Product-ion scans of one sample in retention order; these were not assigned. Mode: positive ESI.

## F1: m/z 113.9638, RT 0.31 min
[
> Mz:90.9477 y:1000
> Mz:100.0242 y:62
> Mz:108.9583 y:140
> Mz:113.9637 y:410
]

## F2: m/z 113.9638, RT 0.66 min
[
> Mz:83.0856 y:21
> Mz:86.0602 y:37
> Mz:90.9477 y:1000
> Mz:91.0575 y:64
> Mz:108.9584 y:171
> Mz:113.9637 y:396
]

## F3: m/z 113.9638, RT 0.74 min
[
> Mz:86.0600 y:21
> Mz:90.9477 y:1000
> Mz:91.0574 y:53
> Mz:108.9583 y:189
> Mz:113.9637 y:411
]

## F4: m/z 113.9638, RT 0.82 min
[
> Mz:86.0599 y:31
> Mz:90.9477 y:1000
> Mz:91.0574 y:85
> Mz:96.0445 y:22
> Mz:96.0524 y:24
> Mz:96.0806 y:21
> Mz:108.9584 y:200
> Mz:113.9636 y:455
]

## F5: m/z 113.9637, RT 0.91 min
[
> Mz:86.0601 y:25
> Mz:90.9477 y:1000
> Mz:91.0573 y:77
> Mz:108.9583 y:165
> Mz:113.9637 y:367
]

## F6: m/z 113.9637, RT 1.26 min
[
> Mz:79.0543 y:45
> Mz:86.0601 y:45
> Mz:90.9477 y:1000
> Mz:91.0574 y:90
> Mz:96.0806 y:45
> Mz:97.0647 y:24
> Mz:108.9582 y:172
> Mz:113.9637 y:377
]

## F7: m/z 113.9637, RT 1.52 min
[
> Mz:79.0544 y:37
> Mz:90.9477 y:1000
> Mz:91.0012 y:25
> Mz:91.0574 y:74
> Mz:108.9582 y:177
> Mz:113.9637 y:488
]

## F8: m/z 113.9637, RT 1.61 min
[
> Mz:79.0545 y:29
> Mz:86.0600 y:35
> Mz:90.9477 y:1000
> Mz:91.0573 y:92
> Mz:96.0807 y:21
> Mz:108.9582 y:176
> Mz:113.9637 y:471
]

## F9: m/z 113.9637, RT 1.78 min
[
> Mz:86.0601 y:28
> Mz:90.9477 y:1000
> Mz:91.0011 y:26
> Mz:91.0573 y:86
> Mz:96.0525 y:22
> Mz:96.0807 y:21
> Mz:108.9583 y:171
> Mz:113.9636 y:438
]

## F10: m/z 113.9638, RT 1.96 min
[
> Mz:86.0600 y:24
> Mz:90.9477 y:1000
> Mz:91.0573 y:64
> Mz:108.9582 y:138
> Mz:113.9637 y:385
]

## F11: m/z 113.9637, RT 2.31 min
[
> Mz:79.0544 y:21
> Mz:86.0600 y:26
> Mz:90.9477 y:1000
> Mz:91.0010 y:78
> Mz:91.0574 y:125
> Mz:108.9583 y:194
> Mz:113.9637 y:401
]

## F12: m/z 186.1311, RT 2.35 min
[
> Mz:75.0263 y:248
> Mz:77.0053 y:114
> Mz:79.0212 y:332
> Mz:84.9600 y:83
> Mz:93.0366 y:492
> Mz:95.0158 y:241
> Mz:107.0526 y:77
> Mz:127.0938 y:57
> Mz:145.1046 y:221
> Mz:163.1149 y:1000
]

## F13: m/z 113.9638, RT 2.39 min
[
> Mz:81.9960 y:23
> Mz:86.0603 y:23
> Mz:90.9477 y:1000
> Mz:91.0011 y:50
> Mz:91.0573 y:134
> Mz:108.9581 y:212
> Mz:113.9636 y:406
]

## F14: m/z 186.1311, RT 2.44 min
[
> Mz:75.0263 y:186
> Mz:79.0211 y:289
> Mz:93.0368 y:419
> Mz:95.0161 y:199
> Mz:107.0524 y:109
> Mz:121.0680 y:79
> Mz:145.1044 y:213
> Mz:163.1148 y:1000
> Mz:181.1257 y:70
> Mz:186.1291 y:71
]

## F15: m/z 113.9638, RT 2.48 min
[
> Mz:86.0605 y:26
> Mz:90.9477 y:1000
> Mz:91.0011 y:61
> Mz:91.0573 y:143
> Mz:97.0842 y:24
> Mz:108.9584 y:182
> Mz:113.9637 y:411
]

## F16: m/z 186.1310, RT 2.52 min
[
> Mz:75.0264 y:309
> Mz:77.0056 y:119
> Mz:79.0212 y:320
> Mz:81.0005 y:71
> Mz:84.9598 y:132
> Mz:93.0367 y:496
> Mz:95.0160 y:242
> Mz:107.0521 y:75
> Mz:145.1044 y:221
> Mz:163.1150 y:1000
]

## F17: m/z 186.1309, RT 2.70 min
[
> Mz:75.0263 y:292
> Mz:77.0055 y:107
> Mz:79.0212 y:402
> Mz:93.0366 y:489
> Mz:95.0158 y:273
> Mz:107.0523 y:126
> Mz:127.0934 y:78
> Mz:145.1041 y:292
> Mz:163.1149 y:1000
> Mz:186.1296 y:85
]

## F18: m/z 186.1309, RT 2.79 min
[
> Mz:75.0264 y:236
> Mz:77.0055 y:90
> Mz:79.0211 y:361
> Mz:93.0366 y:425
> Mz:95.0160 y:200
> Mz:107.0520 y:95
> Mz:127.0937 y:54
> Mz:145.1043 y:224
> Mz:163.1148 y:1000
> Mz:186.1296 y:68
]

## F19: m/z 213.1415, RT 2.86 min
[
> Mz:113.0165 y:19
> Mz:129.0478 y:277
> Mz:131.0270 y:66
> Mz:145.0427 y:428
> Mz:147.0221 y:33
> Mz:153.0908 y:20
> Mz:179.1001 y:81
> Mz:195.1310 y:261
> Mz:197.1103 y:105
> Mz:213.1417 y:1000
]

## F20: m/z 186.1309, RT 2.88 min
[
> Mz:75.0263 y:264
> Mz:77.0055 y:109
> Mz:79.0211 y:364
> Mz:81.0004 y:59
> Mz:93.0366 y:460
> Mz:95.0158 y:199
> Mz:107.0523 y:124
> Mz:145.1042 y:229
> Mz:163.1149 y:1000
> Mz:181.1254 y:68
]

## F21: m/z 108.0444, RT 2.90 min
[
> Mz:80.0497 y:556
> Mz:108.0444 y:1000
]

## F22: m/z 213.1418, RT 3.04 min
[
> Mz:113.0167 y:13
> Mz:129.0478 y:278
> Mz:131.0271 y:76
> Mz:145.0427 y:375
> Mz:147.0219 y:30
> Mz:167.0699 y:14
> Mz:179.0999 y:80
> Mz:195.1311 y:237
> Mz:197.1105 y:109
> Mz:213.1417 y:1000
]

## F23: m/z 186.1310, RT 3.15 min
[
> Mz:75.0262 y:247
> Mz:77.0055 y:98
> Mz:79.0211 y:359
> Mz:93.0366 y:395
> Mz:95.0158 y:235
> Mz:107.0523 y:93
> Mz:121.0680 y:47
> Mz:145.1042 y:204
> Mz:163.1147 y:1000
> Mz:181.1251 y:57
]

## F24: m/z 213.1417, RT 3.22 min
[
> Mz:113.0165 y:20
> Mz:129.0477 y:233
> Mz:131.0271 y:68
> Mz:139.0753 y:29
> Mz:145.0427 y:368
> Mz:147.0219 y:37
> Mz:179.0996 y:79
> Mz:195.1310 y:218
> Mz:197.1103 y:110
> Mz:213.1416 y:1000
]

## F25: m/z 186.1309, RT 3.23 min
[
> Mz:75.0262 y:240
> Mz:77.0055 y:98
> Mz:79.0211 y:398
> Mz:93.0366 y:489
> Mz:95.0158 y:252
> Mz:107.0522 y:124
> Mz:121.0681 y:50
> Mz:127.0936 y:57
> Mz:145.1041 y:239
> Mz:163.1147 y:1000
]

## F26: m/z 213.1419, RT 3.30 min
[
> Mz:113.0165 y:19
> Mz:129.0478 y:253
> Mz:131.0271 y:68
> Mz:145.0427 y:388
> Mz:147.0219 y:32
> Mz:179.0998 y:80
> Mz:195.0949 y:14
> Mz:195.1311 y:236
> Mz:197.1103 y:108
> Mz:213.1416 y:1000
]

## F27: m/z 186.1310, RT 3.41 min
[
> Mz:75.0263 y:251
> Mz:77.0055 y:117
> Mz:79.0211 y:369
> Mz:81.0005 y:60
> Mz:93.0366 y:461
> Mz:95.0159 y:225
> Mz:107.0522 y:106
> Mz:145.1042 y:238
> Mz:163.1148 y:1000
> Mz:181.1252 y:62
]

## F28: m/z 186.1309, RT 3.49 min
[
> Mz:75.0262 y:260
> Mz:77.0055 y:118
> Mz:79.0211 y:375
> Mz:93.0366 y:485
> Mz:95.0158 y:229
> Mz:107.0521 y:119
> Mz:121.0677 y:52
> Mz:145.1042 y:231
> Mz:163.1147 y:1000
> Mz:186.1306 y:51
]

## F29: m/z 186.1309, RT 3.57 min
[
> Mz:75.0263 y:253
> Mz:77.0055 y:118
> Mz:79.0211 y:377
> Mz:93.0366 y:455
> Mz:95.0158 y:264
> Mz:107.0522 y:116
> Mz:121.0679 y:49
> Mz:145.1042 y:235
> Mz:163.1147 y:1000
> Mz:181.1252 y:54
]

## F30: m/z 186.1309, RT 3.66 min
[
> Mz:75.0263 y:255
> Mz:77.0055 y:105
> Mz:79.0211 y:403
> Mz:81.0004 y:54
> Mz:93.0366 y:478
> Mz:95.0159 y:247
> Mz:107.0522 y:123
> Mz:127.0937 y:53
> Mz:145.1042 y:232
> Mz:163.1148 y:1000
]

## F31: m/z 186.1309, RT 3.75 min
[
> Mz:75.0263 y:248
> Mz:77.0055 y:103
> Mz:79.0211 y:360
> Mz:81.0003 y:51
> Mz:93.0366 y:465
> Mz:95.0158 y:244
> Mz:107.0522 y:113
> Mz:121.0679 y:56
> Mz:145.1042 y:222
> Mz:163.1147 y:1000
]

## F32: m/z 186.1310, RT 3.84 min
[
> Mz:75.0263 y:290
> Mz:77.0054 y:107
> Mz:79.0211 y:380
> Mz:93.0366 y:473
> Mz:95.0158 y:235
> Mz:107.0522 y:126
> Mz:121.0679 y:47
> Mz:145.1042 y:236
> Mz:163.1148 y:1000
> Mz:181.1254 y:52
]

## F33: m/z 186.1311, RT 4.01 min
[
> Mz:75.0264 y:279
> Mz:77.0055 y:108
> Mz:79.0211 y:397
> Mz:84.9598 y:123
> Mz:93.0367 y:455
> Mz:95.0160 y:225
> Mz:107.0523 y:121
> Mz:145.1040 y:241
> Mz:163.1149 y:1000
> Mz:181.1257 y:66
]

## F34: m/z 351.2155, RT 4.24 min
[
> Mz:99.0436 y:57
> Mz:123.0803 y:89
> Mz:172.9055 y:67
> Mz:263.1984 y:163
> Mz:275.1620 y:127
> Mz:291.1573 y:69
> Mz:293.1721 y:111
> Mz:305.2074 y:57
> Mz:333.2049 y:77
> Mz:351.2144 y:1000
]

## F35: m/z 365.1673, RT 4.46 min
[
> Mz:132.8840 y:42
> Mz:146.9821 y:387
> Mz:164.9920 y:126
> Mz:179.1045 y:46
> Mz:247.0710 y:178
> Mz:265.0811 y:451
> Mz:307.1533 y:56
> Mz:321.1441 y:61
> Mz:365.1664 y:1000
]

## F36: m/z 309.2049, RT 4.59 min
[
> Mz:81.0696 y:73
> Mz:91.0542 y:60
> Mz:95.0487 y:78
> Mz:97.0649 y:71
> Mz:119.0856 y:64
> Mz:119.9156 y:63
> Mz:123.0804 y:239
> Mz:291.1587 y:83
> Mz:291.1925 y:168
> Mz:309.2031 y:1000
]

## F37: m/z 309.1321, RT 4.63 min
[
> Mz:95.0855 y:24
> Mz:99.0441 y:27
> Mz:123.0802 y:39
> Mz:142.0042 y:21
> Mz:154.1519 y:26
> Mz:159.0605 y:20
> Mz:163.0437 y:22
> Mz:291.1950 y:45
> Mz:309.1306 y:1000
]

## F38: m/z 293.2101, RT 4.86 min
[
> Mz:95.0490 y:141
> Mz:95.0855 y:78
> Mz:97.0643 y:74
> Mz:99.0441 y:97
> Mz:123.0804 y:79
> Mz:133.1014 y:72
> Mz:161.0958 y:75
> Mz:181.0479 y:77
> Mz:275.2000 y:133
> Mz:293.2087 y:1000
]

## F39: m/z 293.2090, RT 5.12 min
[
> Mz:97.1013 y:58
> Mz:99.0437 y:61
> Mz:107.0490 y:118
> Mz:109.1014 y:59
> Mz:123.0802 y:69
> Mz:151.1122 y:51
> Mz:165.1269 y:53
> Mz:179.1428 y:74
> Mz:275.1998 y:68
> Mz:293.2086 y:1000
]

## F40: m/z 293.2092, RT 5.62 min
[
> Mz:81.0335 y:69
> Mz:81.0700 y:59
> Mz:93.0702 y:46
> Mz:95.0493 y:98
> Mz:95.0853 y:82
> Mz:107.0856 y:50
> Mz:137.0594 y:70
> Mz:151.1122 y:92
> Mz:187.1710 y:43
> Mz:293.2085 y:1000
]

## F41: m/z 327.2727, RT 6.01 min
[
> Mz:77.0055 y:312
> Mz:81.0701 y:47
> Mz:83.0856 y:33
> Mz:95.0158 y:1000
> Mz:95.0492 y:32
> Mz:95.0855 y:40
> Mz:97.1011 y:43
> Mz:233.0361 y:51
> Mz:251.0472 y:29
> Mz:327.2743 y:216
]

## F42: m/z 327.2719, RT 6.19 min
[
> Mz:77.0056 y:277
> Mz:81.0701 y:26
> Mz:83.0853 y:25
> Mz:95.0159 y:1000
> Mz:95.0854 y:43
> Mz:97.1012 y:36
> Mz:109.0315 y:28
> Mz:113.0264 y:22
> Mz:309.2607 y:33
> Mz:327.2729 y:240
]

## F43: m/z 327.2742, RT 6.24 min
[
> Mz:77.0055 y:273
> Mz:81.0698 y:46
> Mz:83.0859 y:32
> Mz:95.0158 y:1000
> Mz:95.0853 y:47
> Mz:97.1009 y:29
> Mz:109.0314 y:36
> Mz:113.0265 y:28
> Mz:309.2607 y:30
> Mz:327.2740 y:134
]

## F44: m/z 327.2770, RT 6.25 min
[
> Mz:77.0055 y:312
> Mz:81.0701 y:33
> Mz:83.0855 y:21
> Mz:95.0159 y:1000
> Mz:95.0857 y:38
> Mz:109.0316 y:27
> Mz:113.0264 y:22
> Mz:118.0318 y:21
]

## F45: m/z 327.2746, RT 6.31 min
[
> Mz:77.0055 y:254
> Mz:81.0700 y:35
> Mz:83.0857 y:24
> Mz:95.0158 y:1000
> Mz:95.0856 y:33
> Mz:97.1011 y:26
> Mz:109.1011 y:27
> Mz:233.0364 y:29
> Mz:310.3102 y:228
> Mz:327.2726 y:234
]

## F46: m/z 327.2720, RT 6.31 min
[
> Mz:77.0055 y:292
> Mz:81.0701 y:30
> Mz:95.0158 y:1000
> Mz:95.0853 y:33
> Mz:97.1011 y:44
> Mz:109.0315 y:30
> Mz:113.0263 y:36
> Mz:118.0315 y:30
> Mz:310.3103 y:281
> Mz:327.2729 y:238
]

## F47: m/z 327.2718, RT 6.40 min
[
> Mz:77.0054 y:228
> Mz:81.0701 y:30
> Mz:83.0855 y:31
> Mz:95.0158 y:1000
> Mz:95.0854 y:49
> Mz:109.0314 y:32
> Mz:113.0267 y:30
> Mz:309.2604 y:24
> Mz:310.3105 y:173
> Mz:327.2716 y:260
]

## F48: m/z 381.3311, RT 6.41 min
[
> Mz:102.0921 y:13
> Mz:120.8606 y:15
> Mz:129.0476 y:151
> Mz:131.0270 y:34
> Mz:145.0426 y:200
> Mz:301.7665 y:15
> Mz:347.2866 y:18
> Mz:363.3190 y:85
> Mz:365.2974 y:51
> Mz:381.3290 y:1000
]

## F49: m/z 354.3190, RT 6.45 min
[
> Mz:75.0263 y:450
> Mz:77.0055 y:419
> Mz:79.0212 y:467
> Mz:93.0367 y:643
> Mz:95.0158 y:1000
> Mz:117.0729 y:768
> Mz:131.0885 y:537
> Mz:135.0837 y:175
> Mz:313.2923 y:261
> Mz:331.3028 y:429
]

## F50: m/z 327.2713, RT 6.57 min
[
> Mz:77.0055 y:306
> Mz:81.0699 y:38
> Mz:83.0858 y:32
> Mz:89.0710 y:106
> Mz:95.0159 y:1000
> Mz:95.0856 y:45
> Mz:109.0315 y:36
> Mz:113.0263 y:32
> Mz:282.2791 y:146
> Mz:327.2713 y:216
]

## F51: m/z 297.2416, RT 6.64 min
[
> Mz:81.0337 y:151
> Mz:81.0699 y:131
> Mz:83.0856 y:130
> Mz:95.0854 y:165
> Mz:107.0857 y:97
> Mz:109.1012 y:139
> Mz:121.1012 y:96
> Mz:237.2209 y:223
> Mz:279.2321 y:304
> Mz:297.2406 y:1000
]

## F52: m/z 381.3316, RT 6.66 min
[
> Mz:109.1010 y:14
> Mz:113.0167 y:18
> Mz:129.0478 y:146
> Mz:131.0270 y:42
> Mz:145.0428 y:219
> Mz:203.2285 y:11
> Mz:347.2922 y:23
> Mz:363.3192 y:96
> Mz:365.2976 y:49
> Mz:381.3294 y:1000
]

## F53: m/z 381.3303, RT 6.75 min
[
> Mz:109.1012 y:15
> Mz:129.0478 y:177
> Mz:131.0267 y:21
> Mz:145.0427 y:226
> Mz:147.0223 y:25
> Mz:211.1308 y:29
> Mz:347.2861 y:19
> Mz:363.3179 y:97
> Mz:365.2993 y:62
> Mz:381.3295 y:1000
]

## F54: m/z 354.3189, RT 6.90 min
[
> Mz:75.0263 y:361
> Mz:77.0054 y:449
> Mz:79.0212 y:429
> Mz:93.0366 y:666
> Mz:95.0158 y:1000
> Mz:117.0729 y:724
> Mz:131.0886 y:495
> Mz:135.0835 y:154
> Mz:313.2926 y:349
> Mz:331.3023 y:499
]

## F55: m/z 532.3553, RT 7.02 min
[
> Mz:263.0464 y:272
> Mz:319.1092 y:541
> Mz:375.1718 y:1000
> Mz:390.2226 y:52
> Mz:403.3199 y:55
> Mz:431.2323 y:325
> Mz:487.2963 y:245
> Mz:532.3548 y:203
]

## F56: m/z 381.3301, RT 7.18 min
[
> Mz:95.0158 y:13
> Mz:113.0166 y:18
> Mz:129.0477 y:227
> Mz:131.0269 y:41
> Mz:145.0425 y:273
> Mz:147.0222 y:14
> Mz:347.2880 y:26
> Mz:363.3191 y:93
> Mz:365.2975 y:57
> Mz:381.3292 y:1000
]

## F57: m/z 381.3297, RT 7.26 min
[
> Mz:95.0157 y:9
> Mz:113.0164 y:15
> Mz:129.0478 y:189
> Mz:131.0273 y:31
> Mz:145.0427 y:208
> Mz:147.0219 y:16
> Mz:347.2868 y:34
> Mz:363.3192 y:80
> Mz:365.2976 y:39
> Mz:381.3293 y:1000
]

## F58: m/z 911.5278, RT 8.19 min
[
> Mz:126.9019 y:27
> Mz:163.1117 y:141
> Mz:203.1425 y:52
> Mz:219.1744 y:1000
> Mz:402.3876 y:33
> Mz:484.0676 y:30
> Mz:525.8280 y:34
> Mz:911.5263 y:954
]

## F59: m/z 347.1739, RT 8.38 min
[
> Mz:95.0492 y:144
> Mz:168.8397 y:34
> Mz:235.0517 y:1000
> Mz:235.0756 y:48
> Mz:246.7671 y:40
> Mz:265.9764 y:43
> Mz:269.9790 y:35
> Mz:291.1144 y:614
> Mz:295.6936 y:40
> Mz:347.1769 y:247
]

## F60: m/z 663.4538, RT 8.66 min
[
> Mz:251.0465 y:32
> Mz:327.0779 y:455
> Mz:383.1406 y:759
> Mz:439.2032 y:880
> Mz:495.2656 y:1000
> Mz:551.3280 y:336
> Mz:607.3907 y:208
> Mz:663.4535 y:44
]

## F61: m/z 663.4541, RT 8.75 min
[
> Mz:251.0471 y:32
> Mz:327.0778 y:368
> Mz:383.0912 y:25
> Mz:383.1406 y:569
> Mz:439.2031 y:770
> Mz:495.2656 y:1000
> Mz:551.3282 y:352
> Mz:607.3915 y:210
> Mz:663.4524 y:55
]

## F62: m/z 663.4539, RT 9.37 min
[
> Mz:327.0779 y:293
> Mz:383.1404 y:470
> Mz:439.2030 y:746
> Mz:495.2654 y:1000
> Mz:551.3280 y:372
> Mz:607.3900 y:218
> Mz:663.4547 y:47
]

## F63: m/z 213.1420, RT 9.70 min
[
> Mz:129.0477 y:321
> Mz:131.0270 y:72
> Mz:145.0425 y:417
> Mz:147.0218 y:40
> Mz:148.9770 y:80
> Mz:162.9926 y:322
> Mz:179.0997 y:46
> Mz:195.1312 y:259
> Mz:197.1100 y:119
> Mz:213.1416 y:1000
]

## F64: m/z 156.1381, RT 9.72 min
[
> Mz:83.0495 y:136
> Mz:97.0760 y:94
> Mz:97.1010 y:54
> Mz:111.0917 y:64
> Mz:112.9814 y:68
> Mz:113.9631 y:112
> Mz:114.9656 y:76
> Mz:130.0628 y:100
> Mz:132.9756 y:78
> Mz:156.1383 y:1000
]

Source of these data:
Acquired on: Q Exactive
Study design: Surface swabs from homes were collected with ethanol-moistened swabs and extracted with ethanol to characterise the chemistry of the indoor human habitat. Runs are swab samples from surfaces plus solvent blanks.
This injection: run type: blank
Project: Homechem LCMS data
